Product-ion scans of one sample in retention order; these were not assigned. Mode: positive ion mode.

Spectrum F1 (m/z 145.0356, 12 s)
56.9658;5.52
84.9606;100.00
85.9638;2.48
97.0084;2.96
102.9710;25.51
120.9814;10.75
121.9668;3.90
122.0198;30.13
128.0198;4.32
138.9918;2.35

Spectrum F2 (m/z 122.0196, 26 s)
56.9657;10.74
79.0551;7.21
84.9604;100.00
85.9640;2.63
86.9934;3.11
95.0496;4.63
97.0082;19.62
99.0039;5.06
102.9708;23.18
105.0039;13.60
105.0340;7.25
122.0197;65.33

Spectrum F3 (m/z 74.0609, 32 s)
56.0504;13.75
56.9431;1.42
56.9657;7.12
57.0344;11.04
58.0296;2.19
74.0608;100.00

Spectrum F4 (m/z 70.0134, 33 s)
56.9657;100.00
59.5219;4.17
67.5108;36.47
67.7037;3.64
68.4570;3.21

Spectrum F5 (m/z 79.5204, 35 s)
56.9658;100.00
58.5055;4.49
67.5108;28.61
76.5161;47.22

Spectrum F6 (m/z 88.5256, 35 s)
56.9658;100.00
60.0454;2.89
79.0188;4.51

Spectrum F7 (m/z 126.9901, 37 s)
56.9657;4.27
68.9830;10.23
82.0146;10.58
84.9605;28.34
86.9935;31.10
100.0250;81.84
102.9710;7.03
105.0039;100.00
110.0092;4.91
118.0355;62.11
120.9813;3.10
123.0143;42.85

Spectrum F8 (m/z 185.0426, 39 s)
50.0535;2.67
61.9854;3.03
84.9605;100.00
87.8943;3.22
102.9710;20.48
112.1440;3.47
117.9801;5.30
119.8595;3.05
120.9815;6.19
143.9974;6.57
162.0083;5.84
185.0430;13.32

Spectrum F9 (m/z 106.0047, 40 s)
68.9831;43.13
70.9806;8.18
78.9555;3.88
86.9935;100.00
87.9942;10.11
88.9910;17.84
106.0048;44.98

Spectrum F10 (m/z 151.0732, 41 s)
62.9827;11.80
82.9457;100.00
90.9774;4.04
120.0037;14.23

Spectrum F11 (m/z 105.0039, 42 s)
60.0454;100.00
60.0812;4.87
63.0695;3.53
88.0403;16.24
105.0040;5.44

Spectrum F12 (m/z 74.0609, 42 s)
50.5577;1.95
56.0505;67.33
56.6855;2.01
57.0345;30.54
70.5827;2.43
74.0609;100.00

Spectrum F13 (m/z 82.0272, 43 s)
53.0396;100.00
55.0553;85.04
79.0551;13.44

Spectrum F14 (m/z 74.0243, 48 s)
56.0505;100.00
56.9658;2.54
57.0345;75.10
58.0297;3.15
58.9959;5.81
60.0038;8.70
74.0246;14.84

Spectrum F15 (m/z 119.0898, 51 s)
58.0661;75.81
59.0739;100.00
60.0773;5.31
70.0661;9.71
119.0902;85.20

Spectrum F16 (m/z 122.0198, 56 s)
56.9658;14.49
61.0406;7.81
79.0550;5.54
84.9605;100.00
85.9640;2.40
86.9566;2.42
86.9935;2.44
95.0499;4.40
97.0083;12.93
99.0040;3.84
102.9710;23.99
105.0041;10.03
105.0343;4.35
122.0198;46.95

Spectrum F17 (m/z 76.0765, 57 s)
56.9658;7.44
58.0297;2.92
58.0661;100.00
59.0739;96.19
76.0766;38.21

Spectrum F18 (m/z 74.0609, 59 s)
55.0553;0.79
56.0505;21.13
56.9658;8.92
57.0345;21.03
58.0297;3.25
59.0376;0.87
74.0609;100.00

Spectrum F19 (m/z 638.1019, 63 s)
132.0661;13.78
160.0609;100.00
247.0931;3.01
293.0984;24.99
303.0280;3.62
347.0191;5.42

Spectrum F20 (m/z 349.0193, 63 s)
56.9658;4.50
58.0661;4.76
112.1002;18.47
113.1079;23.94
114.1112;17.37
124.0872;4.69
134.8226;4.47
165.0901;4.10
172.0278;5.41
187.0531;6.00
188.0553;10.29
199.0494;9.84
199.0759;10.22
217.0303;4.49
217.0856;9.45
219.0284;5.95
225.0558;35.82
233.0431;35.64
243.0657;71.92
245.0459;5.22
259.0225;4.70
260.0403;5.70
261.0381;21.95
261.0764;23.27
269.0451;21.78
287.0557;100.00
304.0312;21.86
305.0284;22.99
305.0659;46.41
331.0454;29.76
349.0198;6.84

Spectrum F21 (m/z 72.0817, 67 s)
53.0396;3.65
55.0552;100.00
56.0505;6.54
56.0586;2.42
57.0583;32.67
72.0817;43.16

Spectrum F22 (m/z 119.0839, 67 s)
55.0552;12.60
72.0817;100.00
73.0850;10.72

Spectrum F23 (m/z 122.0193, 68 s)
56.9658;13.26
57.0345;10.33
61.0406;2.20
65.0066;11.61
72.0817;2.01
73.0850;6.57
79.0551;3.99
84.9605;100.00
85.9640;2.70
86.9934;2.47
95.0499;2.03
97.0084;14.34
99.0039;3.42
102.9710;26.46
105.0041;13.90
105.0340;3.52
122.0198;47.19

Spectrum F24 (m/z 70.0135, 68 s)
56.9658;100.00
67.5108;32.89

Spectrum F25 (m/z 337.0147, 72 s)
116.9666;5.69
132.0041;12.05
138.0532;6.52
141.9982;16.33
146.0189;3.16
156.0141;7.73
172.0084;3.39
175.0464;7.18
178.0094;5.91
185.0401;2.18
195.0251;13.61
197.0768;67.53
198.0780;7.57
199.0568;6.23
203.0774;13.81
204.0250;37.40
214.0917;5.48
215.0874;100.00
216.0897;7.14
217.0575;6.07
221.0879;7.25
223.0560;2.43
224.0644;5.71
233.0517;6.69
241.0666;7.91
247.0678;2.70
249.0359;8.75
266.0497;2.49
267.0460;78.86
268.0484;8.29
279.0575;25.42
285.0565;9.68
286.0632;2.63
289.0617;8.17
311.0353;15.28
317.0569;28.76

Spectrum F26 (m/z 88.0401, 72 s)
56.9658;100.00
60.0454;4.84
70.0660;2.64
79.0188;6.35
88.0401;8.40

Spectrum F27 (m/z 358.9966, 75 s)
55.0602;6.11
63.9043;5.41
64.9415;5.15
69.9919;6.01
112.0562;5.58
123.8644;6.39
152.0975;5.97
219.0587;36.21
220.0592;8.26
237.0699;14.45
245.0382;69.92
263.0487;67.09
264.0493;6.30
269.0479;26.56
289.0277;100.00
307.0402;10.25
315.0084;7.48
339.0399;11.05

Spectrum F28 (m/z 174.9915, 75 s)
56.9657;9.30
84.0815;8.03
84.9604;8.39
100.9916;6.16
112.0762;100.00
113.0798;2.59
119.0020;3.96
129.1025;3.07
130.0336;2.21
135.0038;2.71
139.0393;12.56
146.9962;2.21
148.0446;4.32
152.0290;3.65
153.0140;5.90
165.0071;4.61
166.0261;5.71

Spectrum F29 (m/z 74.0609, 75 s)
55.0552;1.21
55.9353;0.78
56.0505;20.86
56.0585;3.61
56.9431;1.21
56.9657;24.04
57.0345;21.40
58.0296;3.78
74.0609;100.00

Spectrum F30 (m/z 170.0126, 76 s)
56.9657;16.48
89.0716;3.74
94.0015;6.64
103.0070;15.84
110.9758;5.38
113.9900;3.57
116.9666;6.29
122.9950;8.69
124.0873;3.73
125.0195;3.58
125.0713;22.24
128.9863;14.40
132.0005;100.00
132.9982;5.94
135.0036;6.88
141.0057;66.36
142.0034;6.08
142.9819;7.24
144.0658;25.61
146.9967;34.67
150.0112;3.62
153.0141;28.91
153.0666;3.65
165.0073;11.97

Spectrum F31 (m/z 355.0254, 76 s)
116.9664;2.58
141.9980;7.76
156.0146;2.05
183.0248;2.44
195.0245;7.01
197.0763;24.98
199.0569;2.01
214.0916;2.78
215.0873;51.17
216.0888;5.05
249.0356;10.70
251.0087;2.07
266.0507;5.20
267.0457;100.00
268.0473;9.99
285.0564;14.16
293.0238;9.22
311.0355;50.10
312.0372;5.95
337.0152;2.19
355.0246;7.28

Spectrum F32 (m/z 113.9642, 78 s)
56.9656;2.46
62.9908;3.43
72.9379;8.57
75.9907;2.13
84.9963;4.52
90.9482;2.19
94.0016;47.00
95.0168;26.15
103.0069;100.00
112.0121;22.95

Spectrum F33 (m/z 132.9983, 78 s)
56.9656;5.10
72.9379;19.74
84.9962;2.33
90.0554;2.52
90.9486;2.25
94.0017;50.44
103.0069;100.00
104.0044;11.90
105.0034;6.23
112.0122;22.41
113.9641;4.50
118.9478;3.97
122.9948;2.18
132.9986;9.77

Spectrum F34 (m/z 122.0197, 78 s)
56.9657;15.32
57.0344;2.30
65.0065;2.42
79.0549;3.99
84.9604;100.00
85.9638;2.81
86.9935;4.22
94.0016;21.55
95.0496;3.67
97.0082;25.68
99.0039;5.16
102.9708;23.85
103.0069;54.30
104.0090;2.52
105.0039;13.62
105.0340;4.12
112.0121;13.50
122.0196;85.64

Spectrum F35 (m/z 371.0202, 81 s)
91.0506;2.14
116.9664;4.87
127.9825;2.32
139.9823;4.61
141.9979;14.39
156.0132;4.65
181.0443;3.29
183.0237;3.49
197.0765;29.30
199.0559;9.88
201.0711;4.69
214.0928;3.06
215.0871;47.02
216.0897;3.18
225.0352;3.68
237.1689;2.62
249.0349;11.93
266.0510;4.64
267.0458;100.00
268.0469;14.82
282.2912;2.57
285.0560;14.93
293.0254;12.76
311.0352;68.36
312.0361;4.02
327.6645;2.53
337.0126;3.91
355.0257;14.90
356.0306;2.51

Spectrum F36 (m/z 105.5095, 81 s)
56.9657;5.98
68.9829;2.34
84.9962;4.91
86.9933;5.87
94.0016;58.64
94.9995;2.77
103.0068;100.00
104.0042;4.45

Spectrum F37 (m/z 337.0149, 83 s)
70.0656;6.74
105.9592;5.37
116.9664;6.65
140.1725;4.69
141.9978;11.09
148.8185;4.72
153.9980;5.97
197.0762;69.87
206.0808;5.59
215.0867;100.00
216.0878;11.20
246.2767;5.11
267.0455;74.90
286.0625;5.66
301.2458;5.94
311.0371;10.03

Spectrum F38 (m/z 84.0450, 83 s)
56.0503;23.54
56.9656;100.00
57.0343;7.10
71.9525;7.12
84.0450;51.76

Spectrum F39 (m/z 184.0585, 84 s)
56.9432;5.54
56.9657;3.21
72.9380;11.91
74.9761;1.57
84.9605;36.74
88.9534;1.51
90.9482;11.19
99.9696;1.37
100.0764;5.41
102.9709;8.90
108.9590;1.97
113.9643;60.30
114.9568;6.59
114.9646;1.96
115.9649;3.14
116.9728;14.06
117.9803;54.79
118.9433;1.77
120.9810;1.84
125.0206;1.56
130.9666;1.56
131.9746;53.56
132.9669;6.03
132.9765;5.45
133.9749;5.96
135.9903;1.45
136.9534;3.07
138.0915;2.41
141.9589;9.46
143.9975;1.81
155.9748;5.78
159.9692;16.85
161.9702;10.44
174.9850;7.31
179.9812;1.83
184.0585;100.00

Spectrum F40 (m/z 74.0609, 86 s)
55.9351;1.44
56.0502;20.30
56.9429;3.03
56.9656;23.99
57.0343;27.39
58.0056;0.95
58.0295;1.61
59.0374;1.00
74.0606;100.00

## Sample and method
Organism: Equus caballus
Method: dd-MS2 acquisition
Material: blood plasma
Study: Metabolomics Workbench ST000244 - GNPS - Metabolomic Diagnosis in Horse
